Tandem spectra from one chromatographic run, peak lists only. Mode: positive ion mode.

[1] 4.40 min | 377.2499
HIGH:
123.0862, 147.1172, 207.1377, 217.1492, 251.1685, 299.1019, 308.0975, 329.0325, 351.0769, 356.2046, 359.2431, 360.2436, 361.2649, 375.2112

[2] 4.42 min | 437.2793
HIGH:
119.0631, 138.0116, 233.1213, 241.2501, 251.0926, 293.1524, 319.1113, 380.0376, 412.0793, 417.2509, 417.2997, 419.2820, 434.2231, 435.2430

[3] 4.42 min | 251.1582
HIGH:
251.1611
MID:
115.9585, 147.1146, 165.0579, 169.1280, 185.0934, 188.9010, 191.0297, 195.1060, 195.1449, 204.1236, 205.1999, 217.0060, 249.1481

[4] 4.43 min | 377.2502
HIGH:
125.0970, 218.1422, 261.1061, 274.7753, 305.1731, 309.1917, 332.2169, 339.1820, 350.1896, 359.2361, 360.2428, 362.1224, 375.2051, 375.2377

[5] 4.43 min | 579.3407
HIGH:
137.0616, 179.0083, 279.1695, 349.1958, 355.1177, 395.2452, 453.0150, 489.3201, 492.4510, 503.1351, 577.2128, 577.2944, 577.3365, 579.3442

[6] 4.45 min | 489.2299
HIGH:
227.7767, 325.1430, 331.1406, 338.1420, 473.2504, 477.8664
MID:
107.0883, 172.1779, 179.0776, 179.0864, 213.0951, 317.1401, 324.9152, 415.1276

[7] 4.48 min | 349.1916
HIGH:
122.0395, 139.1058, 215.0578, 229.1093, 230.0683, 257.0728, 259.1353, 293.2089, 294.1860, 308.1428, 317.1731, 321.7336, 345.8678, 349.1961

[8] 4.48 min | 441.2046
HIGH:
441.2094
MID:
133.1084, 142.9894, 143.1034, 197.0877, 215.1483, 233.1092, 302.0970, 317.0845, 319.1896, 363.1384, 392.6736, 408.1858, 439.2329

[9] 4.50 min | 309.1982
HIGH:
149.1056, 185.1312, 193.1315, 197.0540, 217.0499, 219.0719, 224.1503, 227.0590, 251.0451, 275.2083, 293.1830, 306.9104, 307.1840, 309.2006

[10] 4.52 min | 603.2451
HIGH:
261.1063, 363.1950, 365.1342, 366.1372
MID:
161.0980, 173.0930, 193.0901, 251.1714, 269.1887, 337.1068, 338.1161, 367.1707, 374.2090, 601.6458

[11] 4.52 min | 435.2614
HIGH:
107.0923, 162.0619, 226.0795, 246.1467, 255.0567, 276.1461, 331.1910, 335.1801, 349.1548, 398.2343, 413.2639, 433.2157, 433.2514, 433.2580

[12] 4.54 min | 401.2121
HIGH:
105.0713, 111.0815, 225.0336, 227.1225, 228.1435, 229.1577, 245.0865, 295.1156, 349.2559, 363.2526, 369.2249, 385.2670, 387.2463, 401.2181

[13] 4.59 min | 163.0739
HIGH:
105.0315
MID:
88.0062, 131.0478, 138.0424, 148.0628

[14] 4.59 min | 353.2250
HIGH:
112.9882, 164.9075, 175.1552, 181.0758, 229.1218, 241.1147, 257.9325, 262.1663, 279.2014, 300.2286, 312.0759, 317.8618, 337.1515, 351.1975

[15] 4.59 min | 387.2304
HIGH:
107.0555, 115.9416, 126.1030, 141.9942, 149.1376, 151.0371, 151.0787, 209.1566, 264.0222, 277.2162, 341.0659, 349.1893, 351.1222, 385.1384

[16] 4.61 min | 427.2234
HIGH:
391.2163, 425.2540
MID:
107.0905, 121.1048, 125.0972, 144.9814, 148.0531, 155.1991, 195.0703, 270.1469, 296.2794, 346.1534, 383.3085, 420.4371

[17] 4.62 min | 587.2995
HIGH:
123.0532, 166.0570, 187.1574, 249.1792, 301.8554, 316.8476, 331.2063, 338.1132, 349.2024, 371.1667, 413.9813, 547.6896, 573.2788, 584.3192

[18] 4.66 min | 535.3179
HIGH:
305.1080, 533.3032, 535.3249
MID:
166.0982, 194.0571, 197.0463, 223.0350, 248.1531, 273.0829, 416.2973, 460.2979, 478.2984, 490.8638, 518.2490

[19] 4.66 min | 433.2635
HIGH:
98.9490, 105.0714, 108.0381, 151.0421, 223.0677, 249.0601, 293.1227, 293.1482, 315.1037, 320.9281, 358.6625, 397.2115, 417.2521, 431.3963

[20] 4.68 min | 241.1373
HIGH:
91.0607, 105.0356, 106.0385, 120.0884, 123.0443, 127.0369, 142.9063, 149.1303, 163.0793, 164.0785, 192.1044
MID:
162.0623, 176.9588, 226.1847

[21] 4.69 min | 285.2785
HIGH:
135.0838, 135.1139, 166.1622, 187.0648, 223.1478, 241.0806, 252.1128, 252.2234, 254.8792, 265.2719, 270.1698, 283.1494

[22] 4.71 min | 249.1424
HIGH:
107.8765, 146.0688, 149.0960, 155.0798, 156.0604, 159.0508, 169.1228, 204.0668, 217.0764, 221.0651, 223.1682, 228.1041, 233.1517, 247.2221

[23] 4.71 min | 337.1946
HIGH:
127.1040, 137.0617, 138.8899, 193.1704, 207.1404, 257.1622, 285.1452, 293.2173, 310.7055, 315.0428, 317.1624, 335.1810, 335.2189, 337.1971

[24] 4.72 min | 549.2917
HIGH:
109.0640, 183.0708, 242.1103, 275.1285, 297.1188, 337.0947, 406.8237, 491.2724, 509.9440, 546.2363, 547.3016, 547.3151, 547.3469, 547.4511

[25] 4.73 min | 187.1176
HIGH:
106.0773, 143.9955, 145.1035, 145.9270, 155.1196, 163.1178

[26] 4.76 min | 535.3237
HIGH:
239.1310, 249.1411, 267.1192, 277.1626, 283.1490, 328.1412, 334.1717, 352.2001, 381.2726, 515.3112, 532.2578, 533.2111, 533.2905, 535.3235

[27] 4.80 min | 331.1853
HIGH:
91.0511, 171.1010, 177.0900, 235.1924, 243.1086, 248.2152, 288.1882, 314.1638
MID:
131.0521, 183.0870, 265.2067, 275.1847, 314.2732, 329.2130

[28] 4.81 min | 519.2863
HIGH:
129.0570, 144.9764, 267.1388, 281.1364, 337.1034, 345.7605, 353.2431, 360.1785, 431.2795, 452.2319, 457.2584, 503.2917, 517.2402, 517.2783

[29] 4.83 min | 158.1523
HIGH:
158.1541
MID:
97.9671, 102.0935, 141.9582

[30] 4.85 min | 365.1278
HIGH:
135.0581, 167.1048, 183.1004, 212.2706, 223.1265, 225.0901, 232.8418, 251.1588, 269.9044, 297.1566, 333.1110, 363.1713, 363.2149, 363.3128

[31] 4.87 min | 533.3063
HIGH:
517.3059, 533.3091
MID:
133.9388, 165.0862, 227.1284, 273.1581, 340.1655, 347.3576, 377.1722, 401.2232, 451.4748, 458.2624, 499.2635, 516.9031

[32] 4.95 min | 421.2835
HIGH:
419.2787, 421.2893
MID:
139.0800, 183.2190, 234.0705, 235.1314, 341.1828, 345.2092, 353.1383, 365.1171, 390.9796, 403.2268, 404.2986, 419.2182

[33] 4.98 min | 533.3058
HIGH:
533.3021
MID:
139.1152, 322.7268, 371.3233, 376.6580, 379.2195, 393.2260, 393.3957, 416.2190, 478.2857, 515.2975, 531.1974, 531.2847, 531.3317

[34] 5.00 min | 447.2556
HIGH:
126.1052, 131.0771, 149.0280, 151.1151, 193.0902, 227.1252, 241.1451, 247.1283, 250.1159, 387.2498, 403.2428, 418.6996, 445.1785, 445.2271

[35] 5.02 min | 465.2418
HIGH:
463.2278, 465.2437
MID:
120.0949, 121.1069, 135.1138, 181.0863, 184.0769, 247.0722, 298.0977, 313.7832, 345.1985, 349.2149, 423.7080, 427.2880

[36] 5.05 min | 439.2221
HIGH:
110.1081, 147.0808, 165.1295, 185.1312, 213.1095, 259.0839, 265.1125, 277.8952, 306.1404, 367.2192, 403.2620, 436.2850, 437.2018, 437.2469

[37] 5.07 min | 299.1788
HIGH:
299.1827
MID:
94.9819, 164.9196, 168.0552, 193.8595, 199.0650, 209.2048, 239.1152, 240.2332, 242.9096, 245.1793, 257.0724, 257.2453, 272.9798

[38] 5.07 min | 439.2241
HIGH:
133.1013, 152.8864, 295.1148, 342.1571, 344.1998, 357.2601, 367.1043, 397.2097, 399.6888, 412.1313, 422.3109, 436.2238, 436.2780, 437.1471

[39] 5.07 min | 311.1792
HIGH:
130.9607, 151.1069, 171.0980, 197.1125, 201.0835, 202.1688, 219.0452, 291.2006, 293.2019, 294.2264, 309.1339, 309.2057, 309.6674, 311.1748

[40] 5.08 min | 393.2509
HIGH:
109.1036, 123.0792, 256.1478, 293.1418, 350.2971, 351.1693, 364.2005, 374.0160, 375.0522, 376.2442, 377.2254, 377.2670, 378.1808, 391.2131

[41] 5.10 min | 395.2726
HIGH:
131.0816, 133.1014, 191.1396, 193.1342, 197.9267, 211.1411, 226.1183, 235.1372, 295.2278, 338.1892, 359.2532, 377.2522, 393.2265, 393.2690

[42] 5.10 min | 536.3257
HIGH:
107.0840, 108.0542, 118.9762, 143.1535, 145.1035, 214.9292, 249.1471, 251.1302, 281.2396, 335.1763, 515.2745, 533.2971, 533.3140, 534.3140

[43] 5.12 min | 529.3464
HIGH:
110.0414, 163.0722, 205.1232, 256.9741, 263.1688, 266.0243, 304.6765, 337.2132, 399.2085, 417.2717, 473.2918, 487.7590, 495.2620, 495.3090

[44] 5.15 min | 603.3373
HIGH:
175.1103, 181.0998, 227.1322, 246.1534, 280.1499, 337.1062, 365.1229, 514.4268, 526.3129, 534.2879, 546.0140, 573.7172, 600.3442, 601.3410

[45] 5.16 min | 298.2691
HIGH:
90.0475, 106.0673, 116.9080, 170.9997, 190.0740, 191.1044, 193.1627, 212.0420, 248.1184, 279.2579, 280.1766, 280.2618, 281.2666, 282.2761

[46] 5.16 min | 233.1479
HIGH:
233.1519
MID:
135.0561, 154.8076, 217.9016, 220.8762

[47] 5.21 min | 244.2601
HIGH:
244.2636
MID:
132.0061, 133.0647, 135.0528, 139.0541, 165.0706, 174.1315, 175.8745, 190.1311, 192.8689, 198.1340, 207.1460, 221.0798, 242.2867

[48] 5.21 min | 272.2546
HIGH:
254.2425, 272.2559
MID:
158.8901, 179.1521, 193.1509, 201.9087, 210.1388, 215.0810, 233.1486, 236.2465, 237.1805, 248.9211, 253.2037, 255.1615

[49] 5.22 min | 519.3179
HIGH:
195.1032, 268.1349, 283.0952, 295.1288, 299.1979, 338.1124, 339.0829, 341.0576, 376.2639, 403.2225, 429.2561, 504.3098, 516.3007, 517.2692

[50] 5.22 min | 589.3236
HIGH:
133.0992, 143.1059, 199.1101, 207.1832, 266.1635, 267.1646, 360.2009, 365.1434, 399.2517, 406.1895, 552.3936, 573.3489, 586.3149, 587.3286

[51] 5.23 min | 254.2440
HIGH:
137.0966, 140.8388, 162.0341, 165.1704, 183.1758, 185.9853, 197.0094, 219.2282, 224.2427, 225.2453, 228.0168, 233.1304, 245.1235, 250.0465

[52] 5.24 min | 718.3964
HIGH:
153.1279, 184.0712, 205.0003, 211.0978, 266.1116, 280.1060, 283.0149, 310.1863, 317.1623, 339.7834, 352.1551, 369.3238, 601.3578, 718.4064

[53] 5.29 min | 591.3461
HIGH:
215.1015, 216.1507, 277.1758, 297.2011, 308.1357, 407.2011, 409.2117, 553.3400, 560.2617, 571.3493, 586.0046, 589.3264, 589.3741, 589.6644

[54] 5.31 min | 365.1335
HIGH:
365.1344
MID:
112.0862, 117.0733, 147.9533, 149.1298, 205.1141, 226.9420, 307.1679, 310.2842, 312.2155, 354.3394, 363.1714, 363.2112, 363.2630

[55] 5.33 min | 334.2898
HIGH:
149.0569, 179.0721, 247.1499, 251.0482, 263.1166, 268.1804, 280.2491, 298.2800, 299.2872, 316.2795, 317.2116, 317.2755, 330.3655, 332.3181

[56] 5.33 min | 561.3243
HIGH:
227.1259, 355.2145, 373.2276, 387.2402, 401.2177, 407.1083, 415.2314, 525.3393, 526.3215, 543.3188, 544.3141, 544.3452, 558.2889, 559.3212

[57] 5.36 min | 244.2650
HIGH:
244.2632
MID:
106.9547, 128.9532, 130.9681, 134.8296, 135.0572, 187.1629, 201.1210, 238.0740, 242.1325

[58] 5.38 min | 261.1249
HIGH:
127.0795, 193.0158, 201.8893, 217.1324, 221.1305, 235.0828, 237.7514, 241.1824, 247.2256, 254.7362, 259.1102, 259.2125, 259.2638
MID:
178.0539

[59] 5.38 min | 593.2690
HIGH:
125.1061, 149.0962, 207.1145, 221.0772, 225.1352, 247.0629, 281.1468, 317.1699, 319.1865, 365.1375, 535.2819, 561.3278, 591.2722, 591.3420

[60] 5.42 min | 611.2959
HIGH:
611.3045
MID:
84.0246, 123.1126, 227.0592, 261.0998, 295.1802, 319.1576, 341.1865, 375.2224, 388.9279, 397.2620, 417.2266, 520.3248, 591.3482

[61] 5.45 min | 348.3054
HIGH:
155.1069, 179.0960, 184.0575, 197.0456, 204.1917, 211.0976, 277.2583, 283.1687, 300.1383, 312.3016, 330.1955, 331.2979, 345.2531, 348.3076

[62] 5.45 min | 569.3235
HIGH:
103.0549, 211.0889, 227.1699, 229.1330, 252.1658, 303.1214, 366.2508, 375.2104, 378.2274, 385.2152, 415.0701, 499.3159, 567.2889, 569.3173

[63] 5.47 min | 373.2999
HIGH:
117.0734, 254.2457, 289.1787, 326.1825, 373.3037
MID:
151.1149, 250.1880, 254.1292, 255.2515, 278.1473, 315.1555, 321.6868, 347.7911, 371.2884

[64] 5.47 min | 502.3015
HIGH:
109.1016, 150.0988, 233.1120, 261.1381, 289.1889, 305.1729, 340.2823, 359.1627, 385.1958, 416.7913, 489.3286, 499.2805, 499.3783, 502.3047

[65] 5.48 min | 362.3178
HIGH:
135.1182, 146.1023, 167.9444, 205.0743, 219.0984, 226.2110, 245.1078, 249.1974, 251.1649, 330.9772, 331.6583, 346.2339, 353.2165, 360.2027

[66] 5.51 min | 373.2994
HIGH:
254.2471, 255.2544
MID:
79.0469, 91.9000, 199.0876, 226.1212, 257.2641, 279.2504, 281.3163, 307.1928, 323.2666, 355.2318, 371.2002, 371.2445

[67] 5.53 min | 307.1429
HIGH:
171.0304, 209.0524, 218.1273, 227.0662, 228.1039, 234.8474, 241.1448, 245.0860, 249.1440, 263.0729, 289.1685, 291.2334, 298.1452, 305.1693

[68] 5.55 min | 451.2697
HIGH:
141.1270, 219.1514, 268.2652, 270.2803, 295.8368, 353.2501, 354.2721, 369.2356, 398.2539, 435.2477, 435.6631, 448.2741, 449.2622, 449.2791

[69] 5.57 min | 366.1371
HIGH:
145.0983, 177.1277, 366.1416
MID:
212.0934, 243.0895, 247.2499, 263.1713, 298.9669, 319.1570, 322.1972, 341.1344, 357.1961, 361.0660, 364.2232

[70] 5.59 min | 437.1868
HIGH:
131.0018, 173.9634, 181.0833, 221.0886, 233.0816, 248.2306, 292.1648, 295.1628, 301.2566, 304.8983, 332.3691, 357.3431, 392.2868, 435.2672

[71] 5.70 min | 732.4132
HIGH:
144.8376, 163.1485, 167.1102, 321.1075, 330.2036, 389.1820, 437.1861, 458.2754, 686.2838, 694.0097, 699.3577, 729.4180, 730.4374, 732.4161

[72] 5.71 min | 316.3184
HIGH:
316.3207
MID:
105.0304, 129.0705, 187.0782, 221.1569, 231.0838, 231.1352, 233.0758, 245.0645, 260.2033, 278.2207, 285.1083, 300.2905, 314.3085

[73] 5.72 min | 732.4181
HIGH:
393.2300, 680.2823, 729.4067, 732.4261
MID:
109.0664, 193.1538, 203.1098, 238.0643, 364.1936, 369.1404, 385.2392, 679.2911, 683.9262, 729.9655

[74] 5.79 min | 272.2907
HIGH:
119.0131, 141.8231, 166.8680, 174.9308, 213.9062, 214.9146, 219.1485, 226.9960, 229.2145, 270.3094

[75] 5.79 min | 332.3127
HIGH:
125.0947, 125.1347, 149.0560, 151.0758, 230.0167, 256.1639, 260.9259, 262.1619, 269.1886, 278.9047, 312.7188, 317.2082, 332.3098, 332.3167

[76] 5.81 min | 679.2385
HIGH:
337.0982, 365.1360
MID:
182.8309, 255.1358, 291.1992, 337.1648, 365.0631, 365.1949, 365.2251, 366.1360, 367.2836, 488.2589, 491.2894, 527.2247

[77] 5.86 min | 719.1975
HIGH:
337.1078, 338.1079
MID:
135.0811, 177.1250, 227.1279, 295.1832, 301.2841, 402.2315, 405.2314, 439.1761, 583.2896, 681.4288, 715.4108, 716.4226

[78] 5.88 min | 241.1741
HIGH:
101.0604, 116.1128, 118.9870, 130.0037, 159.1185, 163.0744, 241.1759
MID:
83.8677, 106.0034, 224.1414, 239.1277, 239.1524

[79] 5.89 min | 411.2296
HIGH:
143.0845, 375.1990, 377.0325, 394.2446, 409.2015, 409.3001, 411.2357
MID:
165.0962, 233.0786, 355.2094, 376.8123, 391.1051, 395.2530, 409.3766

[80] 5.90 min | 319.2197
HIGH:
246.7621, 317.3286
MID:
118.0618, 118.9219, 151.0684, 243.0525, 257.1620, 275.7162, 282.2686, 297.0980, 299.2598, 314.1776, 316.3049, 316.3349

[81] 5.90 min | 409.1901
HIGH:
101.0604, 121.0998, 134.1021, 136.9218, 201.1458, 207.1001, 215.1130, 258.2771, 279.1640, 332.1877, 350.1894, 397.8926, 407.2370, 407.2812

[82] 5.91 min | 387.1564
HIGH:
136.8519, 147.0759, 154.9335, 191.1064, 304.1655, 305.1109, 341.0943, 341.1269, 356.1515, 359.1361, 366.1557, 371.2433, 378.2237, 383.2101

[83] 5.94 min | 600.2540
HIGH:
149.0958, 162.0187, 208.1267, 213.1673, 261.1122, 283.1552, 337.1137, 365.1393, 369.2086, 500.2858, 581.3253, 597.3366, 597.3762, 600.2459

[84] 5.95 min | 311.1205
HIGH:
127.1490, 132.9960, 142.9386, 147.0134, 149.0645, 175.1470, 193.1152, 206.0792, 211.1357, 217.1998, 220.0810, 227.0624, 243.2795, 296.2903

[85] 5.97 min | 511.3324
HIGH:
125.0972, 155.0826, 216.1219, 221.1454, 234.9944, 279.1980, 357.1635, 419.0955, 441.3910, 491.3052, 493.2120, 508.7411, 509.2817, 509.3131

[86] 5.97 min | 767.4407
HIGH:
765.4330, 767.4514
MID:
125.0950, 211.0867, 343.1494, 351.2190, 359.2127, 398.2272, 429.1788, 636.8033, 745.0955, 746.9493, 763.4547, 765.9220

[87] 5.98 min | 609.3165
HIGH:
261.1099, 294.1489, 383.2267, 457.2961, 607.3320, 609.3254
MID:
125.0950, 250.1478, 341.9043, 358.2100, 463.2828, 485.3228, 508.2833, 605.9901

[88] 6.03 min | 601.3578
HIGH:
133.0856, 188.1442, 337.1073, 343.1307, 365.2582, 412.2415, 415.2739, 531.3167, 541.3682, 556.7770, 582.2678, 583.3441, 588.3735, 597.9665

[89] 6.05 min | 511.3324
HIGH:
109.1038, 146.8999, 195.1033, 237.2144, 285.0982, 294.2168, 299.1500, 327.2298, 332.2679, 365.2883, 395.2217, 419.3109, 491.3213, 509.2433

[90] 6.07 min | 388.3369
HIGH:
95.0868, 217.1877, 230.0650, 241.1387, 245.1515, 269.2505, 270.2509, 291.1927, 294.9270, 332.7684, 381.2140, 386.2474, 386.2982, 388.3384

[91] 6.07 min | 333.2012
HIGH:
156.9816, 266.0141, 271.1875, 295.1902, 315.1977, 333.2000
MID:
163.8765, 253.1086, 257.2386, 275.1184, 293.0807, 323.9863, 331.1837, 331.2380

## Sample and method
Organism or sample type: Homo sapiens
Instrument: maXis
Material: skin swab
Clinical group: healthy
Method: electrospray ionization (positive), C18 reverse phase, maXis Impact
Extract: ethanol-water (1:1)
Study: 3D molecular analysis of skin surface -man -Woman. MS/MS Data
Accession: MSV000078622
